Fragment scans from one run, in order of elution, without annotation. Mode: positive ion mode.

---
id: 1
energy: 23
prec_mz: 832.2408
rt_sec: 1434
mass: [429.090, 415.038, 397.929, 355.070, 344.789, 299.062, 281.053, 239.095, 221.085, 202.089, 122.049]
I: [200, 193, 88, 999, 110, 294, 107, 248, 134, 150, 82]

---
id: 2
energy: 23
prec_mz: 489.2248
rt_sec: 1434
mass: [489.225, 418.996, 312.162, 288.904, 155.107, 135.167, 116.133]
I: [999, 156, 81, 67, 77, 80, 69]

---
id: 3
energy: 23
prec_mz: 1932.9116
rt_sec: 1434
mass: [1732.488, 335.043, 325.824, 311.955, 202.089, 161.031]
I: [591, 569, 636, 715, 999, 597]

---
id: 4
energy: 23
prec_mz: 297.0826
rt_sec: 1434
mass: [237.007, 235.750, 225.129, 220.977, 86.009, 82.976, 75.947, 63.071]
I: [789, 847, 697, 999, 812, 682, 775, 925]

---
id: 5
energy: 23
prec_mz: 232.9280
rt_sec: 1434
mass: [188.077, 178.898, 177.054]
I: [943, 805, 999]

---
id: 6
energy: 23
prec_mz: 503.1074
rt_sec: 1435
mass: [415.037, 367.096, 359.031, 299.062, 281.051, 203.771, 149.045, 143.951, 124.134, 81.988]
I: [846, 286, 388, 999, 308, 252, 434, 265, 282, 250]

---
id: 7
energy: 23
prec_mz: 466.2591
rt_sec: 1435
mass: [343.111, 228.935, 104.875, 50.006]
I: [999, 875, 868, 833]

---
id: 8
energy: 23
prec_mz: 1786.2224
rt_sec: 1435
mass: [1624.794, 1487.195, 881.461, 540.812, 337.865, 283.700, 272.506, 241.466, 187.470, 159.542]
I: [753, 967, 794, 752, 999, 751, 702, 753, 955, 888]

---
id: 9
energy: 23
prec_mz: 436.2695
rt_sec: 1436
mass: [104.920, 102.926, 96.062, 75.036]
I: [691, 999, 702, 877]

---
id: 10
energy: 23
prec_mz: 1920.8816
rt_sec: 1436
mass: [1525.474, 784.937, 658.019, 602.639, 576.668, 314.146]
I: [988, 924, 864, 820, 999, 880]

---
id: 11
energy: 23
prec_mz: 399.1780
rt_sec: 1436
mass: [399.178, 330.863, 299.159, 134.135]
I: [999, 22, 22, 26]

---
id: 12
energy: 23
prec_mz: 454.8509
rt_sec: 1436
mass: [380.467, 349.731, 328.761, 326.265, 236.052, 226.006, 51.962]
I: [852, 743, 999, 832, 834, 781, 791]

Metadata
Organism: Homo sapiens
Acquired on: Thermo Orbitrap Exploris 240
Run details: time: 72 hours post infection; treatment: mock infection; strain: HFF-hTERT fibroblasts; material: cultured fibroblast cells; infection status: Uninfected; chromatography: Reversed phase; Phenomenex Kinetex C18 (100 x 2.1mm,2.6um)
Data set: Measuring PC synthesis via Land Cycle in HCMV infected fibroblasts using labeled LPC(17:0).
